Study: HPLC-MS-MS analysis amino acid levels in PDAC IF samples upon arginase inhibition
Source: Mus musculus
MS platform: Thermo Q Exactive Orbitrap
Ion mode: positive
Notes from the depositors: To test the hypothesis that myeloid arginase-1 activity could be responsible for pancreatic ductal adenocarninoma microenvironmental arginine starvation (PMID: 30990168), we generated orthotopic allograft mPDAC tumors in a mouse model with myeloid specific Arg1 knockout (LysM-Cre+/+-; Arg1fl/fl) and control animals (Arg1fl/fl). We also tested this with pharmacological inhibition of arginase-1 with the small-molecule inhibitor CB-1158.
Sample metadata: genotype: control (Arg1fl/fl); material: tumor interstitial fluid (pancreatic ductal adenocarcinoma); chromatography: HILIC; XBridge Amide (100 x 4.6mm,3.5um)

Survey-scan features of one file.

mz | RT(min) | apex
180.044 | 6.58 | 5.0e4
304.248 | 6.58 | 4.7e4
284.979 | 6.58 | 4.6e4
223.033 | 6.58 | 4.5e4
497.479 | 6.58 | 4.5e4
150.959 | 6.58 | 4.2e4
111.039 | 6.58 | 4.0e4
198.209 | 6.58 | 3.9e4
196.992 | 6.58 | 3.8e4
272.185 | 6.58 | 3.7e4
153.209 | 6.58 | 3.6e4
166.097 | 6.58 | 3.4e4
251.102 | 6.58 | 3.4e4
229.141 | 6.58 | 3.3e4
123.036 | 6.58 | 3.0e4
260.761 | 6.58 | 3.0e4
162.160 | 6.58 | 3.0e4
227.223 | 6.58 | 2.9e4
283.104 | 6.58 | 2.5e4
215.223 | 6.60 | 4.8e5
260.055 | 6.60 | 3.2e5
219.029 | 6.60 | 3.2e5
121.072 | 6.60 | 2.7e5
83.022 | 6.60 | 2.5e5
230.100 | 6.60 | 1.8e5
154.215 | 6.60 | 1.3e5
242.186 | 6.60 | 1.1e5
204.027 | 6.60 | 1.1e5
223.273 | 6.60 | 1.0e5
239.050 | 6.60 | 9.7e4
200.044 | 6.60 | 8.5e4
229.911 | 6.60 | 7.2e4
162.055 | 6.60 | 6.3e4
60.058 | 6.60 | 6.0e4
78.066 | 6.60 | 5.9e4
331.988 | 6.60 | 5.5e4
156.113 | 6.60 | 5.4e4
195.149 | 6.60 | 5.0e4
263.095 | 6.60 | 4.9e4
97.991 | 6.60 | 4.9e4
164.128 | 6.60 | 4.9e4
246.074 | 6.60 | 4.9e4
73.076 | 6.60 | 4.8e4
284.233 | 6.60 | 4.8e4
265.974 | 6.60 | 4.7e4
279.061 | 6.60 | 3.7e4
83.063 | 6.60 | 3.6e4
337.144 | 6.60 | 3.0e4
251.949 | 6.60 | 2.9e4
447.346 | 6.60 | 2.4e4
218.175 | 6.63 | 4.4e5
320.181 | 6.63 | 2.6e5
225.083 | 6.63 | 8.7e4
452.359 | 6.63 | 8.7e4
156.102 | 6.63 | 6.4e4
214.155 | 6.63 | 6.3e4
177.018 | 6.63 | 5.1e4
185.058 | 6.63 | 4.8e4
188.825 | 6.63 | 3.7e4
222.042 | 6.63 | 3.2e4
143.030 | 6.63 | 3.2e4
143.118 | 6.63 | 3.0e4
192.138 | 6.63 | 3.0e4
91.052 | 6.63 | 2.8e4
262.758 | 6.63 | 2.8e4
169.058 | 6.63 | 2.5e4
208.118 | 6.65 | 9.8e4
304.211 | 6.65 | 7.1e4
286.248 | 6.65 | 5.9e4
186.828 | 6.65 | 5.8e4
61.042 | 6.65 | 4.4e4
341.156 | 6.65 | 4.2e4
227.211 | 6.65 | 3.1e4
250.000 | 6.65 | 2.9e4
465.260 | 6.65 | 2.7e4
160.133 | 6.67 | 1.7e5
206.151 | 6.67 | 4.0e4
241.011 | 6.70 | 1.8e5
253.227 | 6.70 | 8.2e4
302.171 | 6.70 | 5.9e4
208.133 | 6.70 | 3.2e4
239.106 | 6.70 | 2.5e4
158.165 | 6.72 | 3.5e5
206.115 | 6.72 | 3.3e5
292.115 | 6.72 | 1.8e5
269.222 | 6.72 | 1.3e5
286.212 | 6.72 | 8.7e4
139.123 | 6.72 | 6.7e4
220.133 | 6.72 | 6.5e4
169.133 | 6.72 | 6.3e4
225.134 | 6.72 | 6.2e4
189.088 | 6.72 | 5.8e4
244.071 | 6.72 | 5.3e4
89.107 | 6.72 | 4.8e4
191.008 | 6.72 | 4.7e4
225.033 | 6.72 | 4.3e4
230.175 | 6.72 | 4.2e4
252.972 | 6.72 | 4.1e4
270.885 | 6.72 | 3.9e4
359.228 | 6.72 | 3.7e4
235.975 | 6.72 | 3.7e4
234.961 | 6.72 | 3.6e4
88.112 | 6.72 | 3.5e4
268.946 | 6.72 | 2.6e4
395.086 | 6.74 | 6.3e4
226.191 | 6.74 | 5.9e4
214.963 | 6.74 | 4.2e4
264.053 | 6.74 | 4.0e4
115.050 | 6.77 | 1.1e5
378.071 | 6.77 | 1.1e5
280.154 | 6.77 | 9.2e4
239.977 | 6.77 | 9.1e4
191.022 | 6.77 | 8.2e4
181.022 | 6.77 | 5.8e4
126.128 | 6.77 | 3.9e4
258.170 | 6.77 | 3.7e4
198.989 | 6.77 | 3.7e4
105.066 | 6.77 | 3.2e4
196.952 | 6.79 | 4.4e5
185.021 | 6.79 | 1.8e5
297.991 | 6.79 | 1.7e5
94.930 | 6.79 | 1.5e5
197.103 | 6.79 | 1.3e5
316.161 | 6.79 | 8.0e4
232.049 | 6.79 | 6.7e4
256.973 | 6.79 | 6.6e4
245.115 | 6.79 | 6.1e4
258.108 | 6.79 | 6.0e4
241.000 | 6.79 | 6.0e4
139.915 | 6.79 | 5.9e4
254.911 | 6.79 | 5.7e4
166.123 | 6.79 | 3.8e4
225.998 | 6.79 | 3.5e4
255.989 | 6.79 | 3.5e4
178.134 | 6.82 | 6.7e5
211.273 | 6.82 | 6.5e5
294.929 | 6.82 | 4.4e5
232.202 | 6.82 | 3.9e5
262.982 | 6.82 | 3.4e5
180.978 | 6.82 | 3.2e5
234.917 | 6.82 | 2.9e5
184.064 | 6.82 | 2.0e5
218.033 | 6.82 | 1.6e5
376.932 | 6.82 | 1.5e5
300.946 | 6.82 | 1.4e5
160.901 | 6.82 | 1.2e5
184.045 | 6.82 | 1.1e5
316.920 | 6.82 | 9.3e4
210.267 | 6.82 | 9.0e4
144.927 | 6.82 | 8.3e4
338.966 | 6.82 | 7.4e4
227.970 | 6.82 | 6.9e4
158.996 | 6.82 | 6.8e4
247.004 | 6.82 | 6.1e4
140.108 | 6.82 | 6.0e4
204.220 | 6.82 | 5.7e4
236.915 | 6.82 | 5.7e4
166.951 | 6.82 | 5.6e4
136.087 | 6.82 | 4.9e4
240.015 | 6.82 | 4.7e4
198.950 | 6.82 | 4.7e4
183.149 | 6.82 | 4.6e4
420.969 | 6.82 | 4.5e4
241.972 | 6.82 | 3.7e4
92.110 | 6.82 | 3.4e4
202.056 | 6.82 | 2.6e4
268.104 | 6.84 | 5.3e5
146.019 | 6.84 | 4.2e5
186.995 | 6.84 | 4.0e5
284.126 | 6.84 | 3.5e5
268.152 | 6.84 | 3.5e5
74.060 | 6.84 | 3.3e5
201.065 | 6.84 | 2.6e5
183.061 | 6.84 | 2.2e5
185.091 | 6.84 | 2.0e5
360.958 | 6.84 | 2.0e5
240.065 | 6.84 | 1.8e5
225.072 | 6.84 | 1.7e5
206.077 | 6.84 | 1.7e5
260.044 | 6.84 | 1.6e5
339.017 | 6.84 | 1.4e5
284.972 | 6.84 | 1.2e5
78.956 | 6.84 | 1.1e5
226.082 | 6.84 | 8.7e4
344.984 | 6.84 | 8.7e4
213.159 | 6.84 | 7.9e4
354.941 | 6.84 | 7.7e4
75.057 | 6.84 | 7.7e4
181.020 | 6.84 | 7.1e4
224.088 | 6.84 | 7.1e4
160.025 | 6.84 | 6.8e4
176.875 | 6.84 | 6.6e4
436.944 | 6.84 | 6.2e4
114.061 | 6.84 | 6.1e4
259.060 | 6.84 | 5.8e4
180.987 | 6.84 | 5.8e4
243.944 | 6.84 | 5.6e4
180.032 | 6.84 | 5.4e4
150.977 | 6.84 | 5.3e4
338.976 | 6.84 | 5.1e4
379.993 | 6.84 | 5.0e4
137.189 | 6.84 | 5.0e4
204.016 | 6.84 | 4.5e4
392.906 | 6.84 | 4.4e4
172.097 | 6.84 | 3.9e4
358.011 | 6.84 | 3.7e4
135.003 | 6.84 | 3.5e4
323.002 | 6.84 | 3.5e4
134.117 | 6.84 | 2.9e4
432.237 | 6.84 | 2.8e4
227.069 | 6.84 | 2.7e4
196.983 | 6.86 | 5.8e5
163.109 | 6.86 | 4.4e5
200.054 | 6.86 | 4.0e5
248.089 | 6.86 | 3.9e5
212.957 | 6.86 | 3.9e5
311.040 | 6.86 | 3.0e5
120.103 | 6.86 | 2.5e5
181.010 | 6.86 | 2.5e5
308.101 | 6.86 | 2.1e5
276.040 | 6.86 | 1.7e5
175.999 | 6.86 | 1.4e5
467.189 | 6.86 | 1.3e5
235.014 | 6.86 | 1.1e5
206.027 | 6.86 | 8.4e4
295.034 | 6.86 | 8.0e4
102.091 | 6.86 | 7.9e4
177.075 | 6.86 | 7.2e4
377.145 | 6.86 | 5.5e4
245.042 | 6.86 | 5.1e4
214.955 | 6.86 | 4.8e4
123.084 | 6.86 | 4.6e4
132.077 | 6.86 | 3.7e4
89.071 | 6.86 | 3.0e4
114.893 | 6.89 | 4.0e5
295.066 | 6.89 | 2.0e5
213.934 | 6.89 | 1.7e5
167.048 | 6.89 | 1.3e5
423.162 | 6.89 | 1.1e5
248.035 | 6.89 | 7.0e4
116.891 | 6.89 | 6.9e4
127.123 | 6.89 | 6.4e4
119.035 | 6.89 | 4.9e4
246.784 | 6.89 | 4.6e4
75.055 | 6.89 | 3.8e4
166.054 | 6.89 | 3.7e4
345.249 | 6.91 | 6.1e5
101.071 | 6.91 | 6.1e5
154.072 | 6.91 | 6.0e5
155.087 | 6.91 | 3.4e5
126.066 | 6.91 | 3.2e5
98.919 | 6.91 | 2.5e5
115.063 | 6.91 | 2.2e5
111.092 | 6.91 | 2.1e5
300.166 | 6.91 | 2.0e5
242.113 | 6.91 | 1.8e5
196.096 | 6.91 | 1.6e5
197.960 | 6.91 | 1.5e5
121.040 | 6.91 | 1.5e5
178.072 | 6.91 | 1.5e5
213.196 | 6.91 | 1.2e5
346.331 | 6.91 | 1.1e5
274.165 | 6.91 | 1.1e5
446.259 | 6.91 | 1.1e5
230.916 | 6.91 | 9.3e4
216.939 | 6.91 | 9.2e4
238.987 | 6.91 | 8.4e4
451.214 | 6.91 | 8.2e4
261.131 | 6.91 | 7.4e4
170.854 | 6.91 | 7.4e4
86.071 | 6.91 | 6.8e4
287.196 | 6.91 | 6.8e4
148.133 | 6.91 | 5.6e4
300.180 | 6.91 | 5.5e4
125.107 | 6.91 | 5.5e4
254.961 | 6.91 | 4.8e4
323.039 | 6.91 | 4.5e4
165.113 | 6.91 | 4.5e4
434.312 | 6.91 | 4.2e4
248.163 | 6.91 | 3.8e4
123.092 | 6.91 | 3.7e4
137.948 | 6.91 | 3.5e4
147.113 | 6.91 | 3.3e4
61.048 | 6.91 | 3.0e4
98.071 | 6.91 | 2.5e4
187.096 | 6.91 | 2.5e4
100.112 | 6.93 | 5.8e5
137.050 | 6.93 | 3.1e5
166.072 | 6.93 | 2.7e5
199.180 | 6.93 | 2.2e5
402.232 | 6.93 | 1.8e5
266.138 | 6.93 | 1.5e5
146.117 | 6.93 | 1.3e5
137.053 | 6.93 | 1.3e5
182.048 | 6.93 | 9.7e4
214.943 | 6.93 | 9.0e4
189.890 | 6.93 | 6.1e4
363.162 | 6.93 | 6.0e4
298.114 | 6.93 | 5.3e4
232.914 | 6.93 | 5.3e4
109.076 | 6.93 | 4.6e4
137.099 | 6.93 | 4.5e4
207.124 | 6.93 | 4.0e4
149.071 | 6.93 | 3.6e4
198.010 | 6.96 | 4.4e5
240.102 | 6.96 | 3.3e5
113.107 | 6.96 | 3.0e5
211.131 | 6.96 | 2.8e5
156.984 | 6.96 | 2.4e5
211.984 | 6.96 | 1.4e5
200.007 | 6.96 | 1.4e5
192.123 | 6.96 | 1.3e5
168.961 | 6.96 | 1.0e5
138.091 | 6.96 | 8.6e4
170.958 | 6.96 | 7.4e4
263.139 | 6.96 | 7.4e4
114.128 | 6.96 | 7.1e4
158.981 | 6.96 | 6.9e4
191.133 | 6.96 | 4.3e4
162.112 | 6.96 | 3.8e4
178.123 | 6.96 | 3.8e4
236.130 | 6.96 | 3.7e4
213.981 | 6.96 | 3.7e4
156.113 | 6.96 | 3.3e4
167.082 | 6.96 | 3.3e4
196.006 | 6.96 | 3.0e4
105.066 | 6.96 | 3.0e4
242.284 | 6.96 | 2.6e4
106.086 | 6.98 | 3.3e5
244.154 | 6.98 | 1.9e5
358.206 | 6.98 | 1.2e5
314.107 | 6.98 | 8.1e4
218.082 | 6.98 | 6.4e4
121.065 | 6.98 | 6.3e4
199.143 | 6.98 | 3.9e4
217.005 | 6.98 | 3.1e4
181.053 | 6.98 | 2.7e4
136.112 | 7.01 | 4.3e5
140.070 | 7.01 | 3.5e4
411.117 | 7.03 | 5.3e4
224.113 | 7.06 | 3.1e4
112.051 | 7.08 | 6.3e5
228.098 | 7.08 | 2.5e5
116.107 | 7.08 | 2.3e5
177.043 | 7.08 | 1.8e5
179.040 | 7.08 | 1.7e5
338.050 | 7.08 | 1.6e5
340.047 | 7.08 | 1.1e5
314.180 | 7.08 | 7.2e4
285.047 | 7.08 | 7.2e4
181.037 | 7.08 | 5.7e4
342.044 | 7.08 | 3.7e4
88.064 | 7.08 | 3.4e4
212.839 | 7.08 | 2.8e4
196.865 | 7.08 | 2.6e4
214.836 | 7.08 | 2.6e4
299.257 | 7.08 | 2.5e4
336.053 | 7.11 | 9.2e4
173.081 | 7.11 | 8.9e4
283.050 | 7.11 | 5.3e4
287.044 | 7.11 | 3.8e4
147.076 | 7.16 | 6.7e4
135.067 | 7.16 | 4.9e4
133.072 | 7.16 | 3.1e4
130.050 | 7.19 | 4.3e5
159.076 | 7.19 | 1.4e5
173.092 | 7.19 | 1.0e5
127.050 | 7.19 | 5.2e4
165.090 | 7.19 | 2.5e4
144.065 | 7.21 | 2.7e5
270.154 | 7.21 | 1.4e5
222.097 | 7.21 | 1.0e5
120.069 | 7.21 | 8.7e4
172.097 | 7.21 | 7.9e4
253.128 | 7.21 | 7.9e4
159.051 | 7.21 | 7.0e4
148.060 | 7.21 | 5.9e4
146.027 | 7.21 | 3.1e4
153.066 | 7.21 | 3.0e4
276.180 | 7.24 | 4.6e5
219.079 | 7.24 | 2.4e5
138.043 | 7.24 | 2.0e5
286.151 | 7.24 | 2.0e5
275.110 | 7.24 | 1.7e5
190.107 | 7.24 | 1.2e5
127.073 | 7.24 | 7.7e4
169.061 | 7.24 | 7.2e4
204.087 | 7.24 | 7.2e4
130.061 | 7.24 | 5.8e4
285.083 | 7.24 | 5.6e4
256.118 | 7.24 | 5.6e4
260.149 | 7.24 | 4.7e4
164.092 | 7.24 | 4.3e4
187.107 | 7.24 | 2.9e4
218.186 | 7.26 | 6.2e5
155.087 | 7.26 | 4.1e5
473.177 | 7.26 | 2.9e5
190.144 | 7.26 | 2.3e5
246.206 | 7.26 | 1.5e5
200.085 | 7.26 | 1.4e5
